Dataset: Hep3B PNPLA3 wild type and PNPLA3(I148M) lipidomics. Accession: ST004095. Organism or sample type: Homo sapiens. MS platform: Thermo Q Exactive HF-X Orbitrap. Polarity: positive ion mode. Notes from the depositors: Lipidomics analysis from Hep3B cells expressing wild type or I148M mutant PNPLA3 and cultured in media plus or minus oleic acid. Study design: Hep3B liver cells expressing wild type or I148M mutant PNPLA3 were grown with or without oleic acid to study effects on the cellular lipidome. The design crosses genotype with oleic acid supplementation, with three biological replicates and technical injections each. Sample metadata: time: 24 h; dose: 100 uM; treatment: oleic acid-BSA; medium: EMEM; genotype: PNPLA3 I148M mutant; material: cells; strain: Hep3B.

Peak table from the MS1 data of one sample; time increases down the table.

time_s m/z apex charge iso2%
839 723.6017 3.3e6 1 -
839 271.1515 8.3e5 - -
839 352.2456 7.1e5 - -
839 725.6873 6.0e5 1 -
840 745.6551 3.8e6 1 11
840 703.6257 2.8e6 1 -
840 729.6609 2.0e6 1 -
840 826.6306 1.7e6 - -
840 1027.9125 1.2e6 1 -
840 1005.8566 1.2e6 - -
841 657.5928 1.5e6 - -
841 707.6054 1.4e6 - -
841 759.6729 5.4e5 - -
841 760.6897 5.2e5 - -
842 700.6067 6.5e5 - -
843 665.5115 1.1e6 - -
843 641.5977 1.1e6 1 -
843 666.6013 9.5e5 - -
843 660.5560 9.5e5 - -
843 658.6244 8.1e5 1 -
844 818.5664 3.0e6 1 -
844 640.5624 7.8e5 1 -
844 600.5713 5.7e5 - -
845 655.5657 1.9e6 1 -
845 718.6454 1.2e6 - -
845 618.5819 8.4e5 1 -
845 742.5724 6.3e5 - -
846 846.6001 5.0e6 1 -
846 768.5880 2.0e6 1 -
846 1566.1464 6.9e5 1 49
846 840.5482 6.0e5 - -
847 712.5875 3.6e6 1 18
847 792.5508 3.2e6 1 -
847 717.5420 3.2e6 1 -
847 707.4992 2.1e6 1 19
847 733.5165 1.5e6 1 -
847 695.5615 5.6e5 1 -
848 686.5731 3.5e6 1 12
848 691.5271 3.3e6 1 12
848 773.6241 1.7e6 - -
848 860.6139 1.2e6 - -
848 716.5530 7.1e5 - -
848 868.2001 6.1e5 1 -
848 629.5499 2.7e6 1 -
848 1120.7713 1.4e6 1 29
848 1353.8628 1.0e6 1 40
848 1540.1302 6.0e5 1 58
848 866.2009 5.1e5 - -
849 1370.8883 5.1e5 1 -
850 888.6468 2.2e6 1 -
850 657.4855 1.6e6 1 -
850 732.5900 7.8e5 - -
851 641.5116 3.3e6 1 -
851 592.5662 2.2e6 1 -
851 574.5554 1.9e6 1 -
851 614.5478 1.8e6 1 -
851 758.6055 1.0e6 - -
851 683.6569 8.0e5 - -
852 796.6206 6.0e6 1 -
852 807.6345 2.9e6 1 12
852 1152.7989 1.1e6 1 -
852 665.5122 1.0e6 1 -
852 1229.0619 5.8e5 - -
852 661.5595 5.1e5 - -
853 890.6621 2.9e6 1 21
853 636.5557 2.8e6 - -
854 848.6139 2.1e6 1 -
854 1198.0914 1.9e6 1 39
854 782.6198 1.4e6 - -
855 610.5397 5.6e6 1 14
855 605.5837 5.2e6 1 -
855 826.5720 3.9e6 - -
855 820.5833 2.7e6 1 -
855 626.5136 2.4e6 1 -
855 570.5468 1.8e6 1 -
855 346.3330 1.7e6 - -
855 683.4993 1.2e6 - -
855 862.6293 1.1e6 1 -
855 946.5718 7.9e5 1 -
855 468.3893 7.9e5 - -
855 852.6463 7.7e5 1 -
855 742.5356 6.0e5 - -
856 667.5267 2.7e6 1 -
856 1398.1479 2.7e6 1 42
856 789.5329 1.8e6 - -
856 299.2578 1.6e6 - -
856 878.5857 1.1e6 1 -
856 844.5803 9.7e5 1 -
856 828.5739 8.8e5 - -
856 681.5814 8.8e5 - -
857 662.5713 7.4e6 1 11
857 781.6196 3.3e6 - -
857 645.5443 1.3e6 1 -
857 1455.1337 8.9e5 1 -
857 603.4949 6.4e5 - -
857 734.6028 5.9e5 - -
857 1424.1624 1.4e6 1 -
857 756.6345 1.1e6 - -
857 1611.2088 9.2e5 - -
857 1594.1749 8.5e5 - -
858 788.6520 7.3e6 - -
858 852.5876 3.5e6 1 -
858 579.5342 1.3e6 - -
858 1550.2067 1.3e6 - -
858 790.6580 9.8e5 - -
858 598.5398 9.2e5 - -
858 904.6006 8.9e5 - -
858 788.2142 7.9e5 - -
859 720.5525 7.4e6 1 9
859 814.7014 5.2e6 1 -
859 788.7013 5.1e6 - -
859 814.7207 4.7e6 1 -
859 789.6864 2.9e6 - -
859 772.6485 2.5e6 - -
859 788.7254 2.0e6 1 -
860 794.5665 7.2e6 1 -
860 1586.2097 5.8e6 1 53
860 1628.2566 2.1e6 1 71
860 1579.2294 7.8e5 - -
861 1544.1624 5.4e6 1 62
861 834.6528 1.6e6 - -
861 1551.2098 1.2e6 1 -
861 203.6541 1.1e6 - -
861 203.9053 6.8e5 - -
862 1602.2410 5.2e6 1 45
862 1582.1767 1.3e6 - -
862 778.9030 1.3e6 - -
862 246.1012 1.0e6 - -
862 756.4805 7.4e5 - -
862 203.9099 6.1e5 - -
863 821.4706 2.7e6 - -
863 822.4874 1.5e6 - -
863 624.5548 1.5e6 - -
863 766.3430 1.1e6 - -
863 1540.1307 1.0e6 - -
864 807.8724 2.4e6 1 -
864 214.4690 1.2e6 - -
864 302.7920 8.0e5 - -
864 787.0672 6.8e5 - -
864 1583.1742 1.2e6 - -
864 816.5918 1.0e6 - -
864 203.6595 8.5e5 - -
865 795.1303 3.4e6 - -
865 782.1780 3.3e6 - -
865 752.5699 3.2e6 - -
865 740.6420 3.1e6 - -
865 783.1708 1.9e6 - -
865 1508.1622 1.7e6 1 49
865 796.1478 1.5e6 - -
865 741.6321 1.3e6 - -
865 753.5828 1.3e6 - -
865 789.0192 1.0e6 - -
865 846.6105 9.0e5 - -
866 1577.2290 4.3e6 1 -
866 1514.1145 1.7e6 1 -
866 830.5209 1.1e6 1 -
866 779.5797 1.0e6 - -
866 808.6667 9.2e5 - -
866 308.2945 6.4e5 - -
867 778.5751 1.3e6 - -
868 1354.8931 3.3e6 1 40
868 1568.1649 1.6e6 1 55
868 1556.1595 1.4e6 - -
868 659.5965 9.3e5 - -
868 1533.1698 5.5e5 - -
869 1337.8659 5.8e6 1 35
869 844.6059 5.2e6 1 -
869 214.4739 2.0e6 - -
869 716.5531 8.9e5 - -
869 784.5204 7.8e5 - -
869 1610.2073 6.7e5 - -
869 681.5801 6.5e5 - -
870 784.5838 6.0e6 1 -
870 1576.2249 4.2e6 - -
870 789.7040 2.7e6 - -
870 1359.8471 2.2e6 1 52
870 789.5504 1.8e6 - -
870 825.6118 1.0e6 - -
870 789.7287 9.1e5 - -
870 1579.2345 6.1e5 - -
870 827.6330 5.3e5 - -
871 788.6825 5.0e6 - -
871 1557.1595 1.4e6 - -
871 788.7497 1.2e6 - -
871 703.5735 8.0e5 - -
872 1150.7822 6.3e6 1 22
872 780.5889 6.6e5 - -
872 788.2258 5.5e5 - -
872 790.0256 5.4e5 - -
872 819.5940 1.1e6 - -
872 823.6410 6.0e5 - -
872 795.5697 5.3e5 - -
873 788.7261 1.8e6 - -
873 848.6157 1.6e6 1 -
873 872.5663 9.7e5 - -
874 832.6539 2.8e6 - -
874 878.5861 1.6e6 - -
874 800.1077 1.1e6 - -
874 826.6289 1.1e6 - -
874 781.6197 8.8e5 - -
